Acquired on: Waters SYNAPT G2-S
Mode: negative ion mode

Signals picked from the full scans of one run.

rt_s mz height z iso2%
94 103.040 1.6e3 - -
99 319.066 1.7e4 1 -
99 215.103 6.9e3 - -
99 341.048 3.6e3 - -
99 143.035 1.8e3 - -
99 194.048 1.5e3 - -
102 181.036 6.6e4 - -
102 219.077 4.9e3 - -
102 138.031 4.6e3 - -
102 298.041 1.7e3 - -
102 234.991 1.7e3 - -
107 165.042 4.2e4 - -
107 218.996 2.9e4 1 -
107 315.070 4.2e3 - -
107 164.035 2.4e3 - -
111 161.986 3.6e5 - -
111 274.002 1.2e4 - -
111 270.109 6.4e3 - -
111 263.022 4.1e3 - -
111 340.066 2.4e3 - -
111 299.033 1.8e3 1 -
111 277.081 1.6e3 - -
115 233.012 8.1e4 1 5
115 258.007 6.7e4 1 -
115 310.114 4.7e4 - -
115 220.975 1.4e4 - -
115 241.976 1.1e4 - -
115 249.062 7.8e3 - -
115 164.071 6.5e3 - -
115 153.055 5.7e3 - -
115 383.101 4.9e3 - -
115 211.083 4.1e3 - -
115 445.097 4.1e3 - -
115 355.087 3.2e3 - -
115 419.154 3.0e3 - -
115 178.051 2.9e3 - -
115 276.054 2.9e3 - -
115 421.170 1.9e3 - -
119 227.997 6.1e5 1 3
119 195.052 2.2e5 - -
119 278.069 5.7e4 - -
119 148.040 5.5e4 - -
119 137.024 2.6e4 - -
119 377.143 1.4e4 1 -
119 357.081 1.3e4 1 -
119 249.007 8.4e3 - -
119 232.976 5.9e3 - -
119 277.001 5.7e3 - -
119 262.986 5.5e3 - -
119 300.051 5.0e3 - -
119 345.079 4.4e3 - -
119 189.076 4.3e3 - -
119 131.035 4.0e3 - -
119 153.019 3.7e3 - -
119 322.095 2.4e3 - -
119 275.112 2.2e3 - -
119 329.084 2.0e3 - -
119 264.090 1.9e3 - -
119 366.081 1.8e3 - -
122 324.071 7.8e5 - -
122 246.991 1.7e5 1 -
122 261.007 8.8e4 1 6
122 167.035 4.2e4 - -
122 193.035 2.6e4 - -
122 279.098 2.1e4 - -
122 227.103 2.1e4 - -
122 343.065 2.0e4 - -
122 160.040 1.5e4 - -
122 113.024 1.0e4 - -
122 284.124 8.7e3 - -
122 162.056 8.4e3 - -
122 282.988 7.7e3 - -
122 267.097 7.6e3 - -
122 145.062 6.3e3 - -
122 123.045 5.4e3 - -
122 379.159 3.7e3 - -
122 389.107 3.6e3 - -
122 292.085 3.5e3 - -
122 108.021 3.0e3 - -
122 365.047 2.1e3 - -
122 335.041 2.1e3 - -
122 233.103 1.8e3 - -
122 391.123 1.7e3 - -
122 417.138 1.7e3 - -
122 285.059 1.6e3 - -
127 204.981 2.0e5 - -
127 375.128 3.1e4 1 -
127 230.996 2.1e4 - -
127 125.024 2.1e4 - -
127 144.046 1.8e4 - -
127 194.045 1.4e4 - -
127 181.050 1.1e4 - -
127 162.022 8.0e3 - -
127 150.056 6.9e3 - -
127 301.129 6.3e3 - -
127 145.050 6.3e3 - -
127 229.119 4.4e3 - -
127 401.144 4.3e3 - -
127 362.152 4.2e3 - -
127 187.007 3.5e3 - -
